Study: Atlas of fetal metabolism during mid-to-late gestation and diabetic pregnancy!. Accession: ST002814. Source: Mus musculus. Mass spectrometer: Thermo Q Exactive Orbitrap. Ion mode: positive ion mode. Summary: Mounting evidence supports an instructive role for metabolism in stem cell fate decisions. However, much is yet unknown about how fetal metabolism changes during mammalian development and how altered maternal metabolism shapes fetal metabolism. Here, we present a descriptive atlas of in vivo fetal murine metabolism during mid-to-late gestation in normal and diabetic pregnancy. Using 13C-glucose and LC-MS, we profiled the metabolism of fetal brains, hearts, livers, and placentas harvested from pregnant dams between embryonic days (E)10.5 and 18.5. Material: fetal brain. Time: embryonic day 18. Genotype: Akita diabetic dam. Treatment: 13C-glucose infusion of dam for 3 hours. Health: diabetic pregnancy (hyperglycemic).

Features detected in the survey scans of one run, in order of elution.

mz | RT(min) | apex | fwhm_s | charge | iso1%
206.1610 | 4.50 | 1.6e4 | 19 | - | -
241.0787 | 4.55 | 2.0e5 | 35 | 1 | 27
204.1985 | 4.55 | 1.3e5 | 26 | 1 | 12
132.1194 | 4.55 | 1.3e5 | 22 | - | -
204.0430 | 4.55 | 9.2e4 | 28 | 1 | 23
200.1753 | 4.55 | 6.9e4 | 19 | - | -
204.0931 | 4.55 | 5.7e4 | 41 | - | -
377.1165 | 4.55 | 4.0e4 | 25 | - | -
152.0702 | 4.55 | 3.4e4 | 28 | - | -
311.0390 | 4.55 | 3.3e4 | 19 | - | -
135.0664 | 4.55 | 2.1e4 | 140 | - | -
243.1695 | 4.55 | 2.1e4 | 28 | - | -
247.0472 | 4.55 | 2.1e4 | 29 | - | -
187.1072 | 4.60 | 9.4e4 | 35 | - | -
217.0677 | 4.60 | 9.3e4 | 35 | - | -
102.0664 | 4.60 | 8.8e4 | 28 | - | -
164.0914 | 4.60 | 6.8e4 | 35 | - | -
122.0690 | 4.60 | 6.4e4 | 22 | - | -
342.3101 | 4.60 | 5.5e4 | 19 | - | -
413.1401 | 4.60 | 5.2e4 | 35 | - | -
85.0279 | 4.60 | 5.2e4 | 22 | - | -
132.1151 | 4.60 | 4.5e4 | 47 | - | -
413.3722 | 4.60 | 2.7e4 | 22 | - | -
200.0539 | 4.60 | 2.5e4 | 28 | - | -
206.1389 | 4.60 | 2.5e4 | 13 | - | -
366.2106 | 4.60 | 2.3e4 | 13 | - | -
618.3891 | 4.60 | 2.0e4 | 22 | - | -
449.2226 | 4.60 | 1.3e4 | 16 | - | -
405.1986 | 4.60 | 1.2e4 | 13 | - | -
370.2324 | 4.66 | 1.8e5 | 47 | 1 | 19
132.1058 | 4.66 | 1.6e5 | 47 | - | -
118.0508 | 4.66 | 1.0e5 | 16 | - | -
190.0817 | 4.66 | 7.4e4 | 25 | - | -
204.1306 | 4.66 | 6.4e4 | 35 | - | -
132.1098 | 4.66 | 5.8e4 | 41 | - | -
205.1208 | 4.66 | 5.4e4 | 28 | - | -
186.1120 | 4.66 | 5.4e4 | 34 | - | -
176.0653 | 4.66 | 3.5e4 | 35 | - | -
204.1354 | 4.66 | 3.4e4 | 28 | - | -
204.1381 | 4.66 | 3.3e4 | 28 | - | -
